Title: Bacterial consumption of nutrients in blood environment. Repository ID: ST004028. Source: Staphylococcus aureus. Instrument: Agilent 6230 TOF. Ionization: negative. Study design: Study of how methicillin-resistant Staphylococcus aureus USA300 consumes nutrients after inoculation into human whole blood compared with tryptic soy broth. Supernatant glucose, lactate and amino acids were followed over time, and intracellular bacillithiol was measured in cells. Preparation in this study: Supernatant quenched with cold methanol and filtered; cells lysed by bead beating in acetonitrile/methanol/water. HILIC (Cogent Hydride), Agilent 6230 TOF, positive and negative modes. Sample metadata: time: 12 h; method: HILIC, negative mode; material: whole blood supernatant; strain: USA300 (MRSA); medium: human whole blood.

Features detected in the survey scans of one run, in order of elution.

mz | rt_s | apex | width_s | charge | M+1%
195.937 | 143 | 7.5e3 | 9 | - | -
565.263 | 143 | 7.4e3 | 12 | - | -
528.247 | 143 | 6.4e3 | 5 | - | -
190.022 | 143 | 6.3e3 | 11 | - | -
242.050 | 144 | 3.2e4 | 14 | - | -
521.229 | 144 | 3.1e4 | 24 | - | -
192.945 | 144 | 1.7e4 | 7 | - | -
187.005 | 144 | 1.6e4 | 24 | - | -
562.287 | 144 | 1.3e4 | 8 | - | -
758.487 | 144 | 1.1e4 | 26 | - | -
388.067 | 144 | 1.1e4 | 12 | - | -
537.256 | 144 | 1.1e4 | 5 | - | -
100.003 | 144 | 1.1e4 | 23 | - | -
313.046 | 144 | 1.1e4 | 7 | - | -
527.236 | 144 | 1.0e4 | 19 | - | -
670.312 | 144 | 9.5e3 | 17 | - | -
445.221 | 144 | 8.6e3 | 31 | - | -
323.057 | 144 | 8.4e3 | 4 | - | -
156.864 | 144 | 6.7e3 | 24 | - | -
427.094 | 144 | 6.6e3 | 9 | - | -
779.390 | 144 | 6.3e3 | 11 | - | -
205.030 | 144 | 6.0e3 | 13 | - | -
173.998 | 144 | 5.9e3 | 7 | - | -
554.253 | 144 | 5.9e3 | 6 | - | -
212.963 | 145 | 2.5e4 | 17 | - | -
274.908 | 145 | 1.4e4 | 14 | - | -
289.008 | 145 | 1.4e4 | 14 | - | -
667.329 | 145 | 1.2e4 | 20 | 1 | 58
655.304 | 145 | 1.1e4 | 6 | - | -
353.208 | 145 | 1.1e4 | 30 | - | -
560.263 | 145 | 1.1e4 | 6 | - | -
254.056 | 145 | 1.1e4 | 14 | - | -
735.448 | 145 | 1.0e4 | 14 | 1 | 54
431.210 | 145 | 9.7e3 | 21 | - | -
559.195 | 145 | 9.7e3 | 18 | - | -
656.296 | 145 | 8.9e3 | 9 | - | -
520.216 | 145 | 8.7e3 | 11 | - | -
462.294 | 145 | 8.3e3 | 4 | - | -
649.154 | 145 | 7.9e3 | 10 | - | -
588.253 | 145 | 7.2e3 | 15 | - | -
373.064 | 145 | 6.8e3 | 18 | - | -
342.049 | 145 | 6.8e3 | 7 | - | -
470.157 | 145 | 6.5e3 | 6 | - | -
239.945 | 146 | 3.1e4 | 10 | - | -
515.166 | 146 | 2.2e4 | 24 | - | -
165.027 | 146 | 1.9e4 | 6 | - | -
130.954 | 146 | 1.8e4 | 19 | - | -
469.144 | 146 | 1.7e4 | 25 | - | -
129.018 | 146 | 1.6e4 | 35 | - | -
457.120 | 146 | 1.4e4 | 22 | - | -
219.959 | 146 | 1.4e4 | 10 | - | -
272.926 | 146 | 1.4e4 | 19 | - | -
439.089 | 146 | 1.3e4 | 11 | - | -
263.016 | 146 | 1.3e4 | 9 | - | -
455.121 | 146 | 1.2e4 | 21 | - | -
265.036 | 146 | 1.1e4 | 17 | - | -
474.121 | 146 | 1.1e4 | 24 | - | -
166.014 | 146 | 1.1e4 | 17 | - | -
379.091 | 146 | 1.0e4 | 18 | - | -
563.129 | 146 | 1.0e4 | 10 | - | -
94.980 | 146 | 9.8e3 | 34 | - | -
178.938 | 146 | 9.3e3 | 18 | - | -
309.997 | 146 | 8.9e3 | 6 | - | -
296.041 | 146 | 8.6e3 | 16 | - | -
516.183 | 146 | 8.2e3 | 19 | - | -
418.072 | 146 | 8.0e3 | 19 | - | -
248.042 | 146 | 7.6e3 | 20 | - | -
340.058 | 146 | 7.6e3 | 7 | - | -
373.071 | 146 | 7.3e3 | 35 | - | -
849.351 | 146 | 7.2e3 | 16 | - | -
78.918 | 146 | 7.1e3 | 16 | - | -
295.128 | 146 | 6.9e3 | 20 | - | -
683.330 | 146 | 6.9e3 | 17 | - | -
161.040 | 146 | 6.8e3 | 10 | - | -
276.903 | 146 | 6.7e3 | 7 | - | -
533.111 | 146 | 6.6e3 | 17 | - | -
252.041 | 146 | 6.5e3 | 6 | - | -
509.073 | 146 | 6.4e3 | 19 | - | -
237.976 | 147 | 3.2e4 | 6 | - | -
485.148 | 147 | 3.2e4 | 23 | - | -
475.229 | 147 | 2.8e4 | 9 | - | -
507.213 | 147 | 2.5e4 | 4 | - | -
483.168 | 147 | 2.0e4 | 21 | 1 | 33
265.145 | 147 | 2.0e4 | 25 | - | -
489.241 | 147 | 2.0e4 | 10 | 1 | 37
519.252 | 147 | 1.9e4 | 4 | - | -
461.212 | 147 | 1.8e4 | 10 | - | -
545.139 | 147 | 1.3e4 | 21 | - | -
171.057 | 147 | 1.3e4 | 9 | - | -
537.073 | 147 | 1.2e4 | 13 | - | -
251.056 | 147 | 1.1e4 | 13 | - | -
243.015 | 147 | 1.1e4 | 9 | - | -
147.024 | 147 | 1.0e4 | 16 | - | -
547.225 | 147 | 9.3e3 | 22 | - | -
787.520 | 147 | 9.3e3 | 23 | - | -
751.358 | 147 | 9.3e3 | 15 | - | -
573.217 | 147 | 9.3e3 | 15 | - | -
547.123 | 147 | 9.2e3 | 22 | - | -
72.993 | 147 | 9.1e3 | 40 | - | -
126.985 | 147 | 8.7e3 | 12 | - | -
